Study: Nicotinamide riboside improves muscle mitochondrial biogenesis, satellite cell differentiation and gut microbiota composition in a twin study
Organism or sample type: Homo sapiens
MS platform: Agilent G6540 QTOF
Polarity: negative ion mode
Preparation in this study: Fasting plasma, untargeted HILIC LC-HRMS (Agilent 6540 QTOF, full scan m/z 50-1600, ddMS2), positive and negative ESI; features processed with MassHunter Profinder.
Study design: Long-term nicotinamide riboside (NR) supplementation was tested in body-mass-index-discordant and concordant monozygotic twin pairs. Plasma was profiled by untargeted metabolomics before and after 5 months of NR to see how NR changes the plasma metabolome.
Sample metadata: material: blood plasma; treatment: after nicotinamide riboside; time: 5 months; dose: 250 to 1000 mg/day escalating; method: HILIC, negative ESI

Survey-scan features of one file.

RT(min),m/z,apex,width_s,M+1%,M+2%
0.45,450.992,1.5e3,10,-,-
0.45,470.995,1.5e3,39,-,-
0.45,590.997,1.4e3,24,-,-
0.45,428.994,1.3e3,34,-,-
0.46,226.994,2.5e3,10,-,-
0.46,370.999,2.2e3,10,-,-
0.46,382.997,2.1e3,7,-,-
0.46,386.993,2.1e3,9,-,-
0.46,356.996,2.1e3,15,-,-
0.46,254.992,2.1e3,5,-,-
0.46,366.999,1.9e3,10,-,-
0.46,434.995,1.9e3,37,-,-
0.46,421.000,1.8e3,5,-,-
0.46,433.000,1.8e3,6,-,-
0.46,468.995,1.8e3,15,-,-
0.46,352.993,1.7e3,10,-,-
0.46,284.997,1.6e3,8,-,-
0.46,564.999,1.6e3,34,-,-
0.46,316.998,1.6e3,6,-,-
0.46,286.988,1.6e3,12,-,-
0.46,542.998,1.5e3,45,-,-
0.46,669.003,1.5e3,7,-,-
0.46,534.999,1.5e3,26,-,-
0.46,655.001,1.4e3,39,-,-
0.46,228.992,1.4e3,25,-,-
0.46,743.004,1.4e3,13,-,-
0.46,703.003,1.4e3,11,-,-
0.46,424.995,1.4e3,20,-,-
0.46,250.994,1.4e3,18,-,-
0.47,444.991,2.8e3,6,-,-
0.47,390.999,2.7e3,9,-,-
0.47,294.987,2.4e3,9,-,-
0.47,417.000,2.3e3,7,-,-
0.47,368.995,2.2e3,21,-,-
0.47,380.998,2.1e3,4,-,-
0.47,560.999,2.1e3,11,-,-
0.47,297.244,2.1e3,2,-,-
0.47,418.996,2.1e3,6,-,-
0.47,344.987,2.0e3,16,-,-
0.47,516.999,2.0e3,21,-,-
0.47,258.999,1.9e3,10,-,-
0.47,318.989,1.9e3,13,-,-
0.47,388.999,1.9e3,9,-,-
0.47,306.997,1.9e3,9,-,-
0.47,555.004,1.9e3,18,-,-
0.47,511.001,1.8e3,10,-,-
0.47,396.997,1.8e3,12,-,-
0.47,645.000,1.8e3,10,-,-
0.47,302.992,1.8e3,10,-,-
0.47,262.994,1.8e3,6,-,-
0.47,482.998,1.8e3,28,-,-
0.47,533.002,1.8e3,15,-,-
0.47,481.000,1.8e3,12,-,-
0.47,687.004,1.7e3,14,-,-
0.47,130.993,1.7e3,8,-,-
0.47,496.998,1.7e3,12,-,-
0.47,212.994,1.7e3,6,-,-
0.47,747.006,1.6e3,12,-,-
0.47,118.993,1.6e3,11,-,-
0.47,546.999,1.6e3,27,-,-
0.47,633.000,1.5e3,32,-,-
0.47,685.004,1.5e3,10,-,-
0.47,529.000,1.5e3,12,-,-
0.47,378.997,1.5e3,9,-,-
0.47,705.003,1.5e3,13,-,-
0.47,242.990,1.5e3,7,-,-
0.47,566.997,1.4e3,23,-,-
0.47,629.002,1.4e3,22,-,-
0.47,574.999,1.4e3,26,-,-
0.47,506.996,1.4e3,34,-,-
0.47,132.868,1.4e3,2,-,-
0.47,252.991,1.4e3,8,-,-
0.47,763.001,1.4e3,7,-,-
0.47,607.000,1.4e3,8,-,-
0.47,773.008,1.3e3,15,-,-
0.47,795.003,1.3e3,13,-,-
0.48,276.993,3.3e3,10,-,-
0.48,293.177,3.2e3,4,-,-
0.48,350.993,2.1e3,35,-,-
0.48,462.998,1.9e3,8,-,-
0.48,374.991,1.9e3,16,-,-
0.48,300.995,1.9e3,10,-,-
0.48,373.001,1.9e3,6,-,-
0.48,274.995,1.8e3,9,-,-
0.48,563.005,1.7e3,3,-,-
0.48,531.005,1.7e3,6,-,-
0.48,494.996,1.7e3,25,-,-
0.48,464.998,1.7e3,7,-,-
0.48,597.000,1.7e3,28,-,-
0.48,729.005,1.6e3,25,-,-
0.48,605.003,1.5e3,32,-,-
0.48,320.995,1.5e3,9,-,-
0.48,442.996,1.5e3,36,-,-
0.48,627.003,1.5e3,25,-,-
0.48,619.003,1.4e3,23,-,-
0.48,304.995,1.4e3,6,-,-
0.48,657.002,1.4e3,8,-,-
0.48,398.998,1.4e3,24,-,-
0.48,701.010,1.4e3,9,-,-
0.48,763.009,1.3e3,14,-,-
0.48,771.001,1.3e3,5,-,-
0.49,452.998,2.1e3,24,-,-
0.49,436.996,2.1e3,9,-,-
0.49,554.998,2.0e3,7,-,-
0.49,572.999,1.9e3,26,-,-
0.49,582.999,1.9e3,24,-,-
0.49,302.996,1.8e3,6,-,-
0.49,532.998,1.8e3,15,-,-
0.49,300.992,1.8e3,13,-,-
0.49,577.000,1.8e3,20,-,-
0.49,354.994,1.8e3,13,-,-
0.49,512.998,1.7e3,40,-,-
0.49,581.000,1.7e3,34,-,-
0.49,552.998,1.7e3,10,-,-
0.49,406.997,1.7e3,6,-,-
0.49,538.998,1.6e3,13,-,-
0.49,518.999,1.6e3,23,-,-
0.49,412.996,1.6e3,7,-,-
0.49,292.987,1.6e3,13,-,-
0.49,625.002,1.5e3,12,-,-
0.49,304.991,1.5e3,12,-,-
0.49,775.003,1.5e3,15,-,-
0.49,719.002,1.5e3,16,-,-
0.49,693.001,1.5e3,28,-,-
0.49,571.002,1.4e3,9,-,-
0.49,699.005,1.4e3,10,-,-
0.50,368.989,2.0e3,9,-,-
0.50,450.998,1.7e3,15,-,-
0.50,549.000,1.7e3,24,-,-
0.50,410.992,1.7e3,12,-,-
0.50,677.001,1.5e3,35,-,-
0.50,673.001,1.5e3,26,-,-
0.50,759.005,1.4e3,36,-,-
0.51,203.002,6.5e3,2,-,-
0.51,404.996,1.4e3,6,-,-
0.51,721.007,1.4e3,15,-,-
0.51,675.004,1.4e3,45,-,-
0.51,801.007,1.3e3,19,-,-
0.52,438.998,1.6e3,29,-,-
0.54,187.007,7.9e4,2,9,-
0.54,153.020,4.3e3,2,-,-
0.54,419.059,4.2e3,2,-,-
0.55,172.991,1.8e4,2,-,-
0.55,634.999,1.4e3,62,-,-
0.55,338.993,1.4e3,4,-,-
0.56,239.093,3.3e4,2,13,-
0.58,367.159,2.3e4,2,19,-
0.58,227.998,1.6e3,2,-,-
0.59,369.174,2.2e4,2,23,-
0.59,739.353,7.6e3,2,-,-
0.59,178.881,6.0e3,4,-,-
0.59,180.878,2.2e3,4,-,-
0.60,397.206,4.9e3,2,-,-
0.64,468.994,1.6e3,40,-,-
0.65,878.589,6.5e3,2,-,-
0.65,838.596,3.8e3,2,-,-
0.65,450.996,1.8e3,17,-,-
0.65,401.000,1.7e3,4,-,-
0.65,383.000,1.6e3,16,-,-
0.65,444.994,1.6e3,15,-,-
0.65,645.005,1.3e3,10,-,-
0.66,850.561,2.0e4,2,53,-
0.66,852.574,1.2e4,2,41,-
0.66,854.591,1.1e4,2,56,23
0.66,390.999,2.4e3,20,-,-
0.66,423.000,2.2e3,32,-,-
0.66,812.579,1.6e3,2,-,-
0.66,356.991,1.5e3,10,-,-
0.66,405.003,1.4e3,4,-,-
0.66,286.991,1.4e3,8,-,-
0.67,826.561,2.5e4,2,46,-
0.67,824.544,5.3e3,2,45,-
0.67,341.002,2.2e3,12,-,-
0.67,306.997,2.0e3,15,-,-
0.67,262.994,1.7e3,12,-,-
0.67,212.994,1.5e3,12,-,-
0.67,432.998,1.5e3,12,-,-
0.67,659.002,1.4e3,45,-,-
0.67,454.996,1.4e3,10,-,-
0.68,828.574,1.4e4,2,49,-
0.68,830.590,1.3e4,2,42,-
0.68,354.990,2.0e3,4,-,-
0.68,426.992,1.6e3,5,-,-
0.69,802.561,5.1e4,2,43,-
0.69,800.545,3.3e3,2,50,-
0.69,255.087,2.0e3,2,-,-
0.69,420.995,1.6e3,15,-,-
0.69,338.997,1.6e3,12,-,-
0.69,466.999,1.5e3,18,-,-
0.69,392.996,1.4e3,3,-,-
0.69,602.998,1.3e3,56,-,-
0.70,776.545,2.2e3,2,-,-
0.70,374.992,2.0e3,21,-,-
0.70,356.995,1.7e3,12,-,-
0.70,342.989,1.6e3,6,-,-
0.70,544.998,1.5e3,16,-,-
0.70,312.992,1.4e3,45,-,-
0.73,762.507,2.7e3,2,55,-
0.73,764.520,2.0e3,3,-,-
0.73,372.996,1.5e3,4,-,-
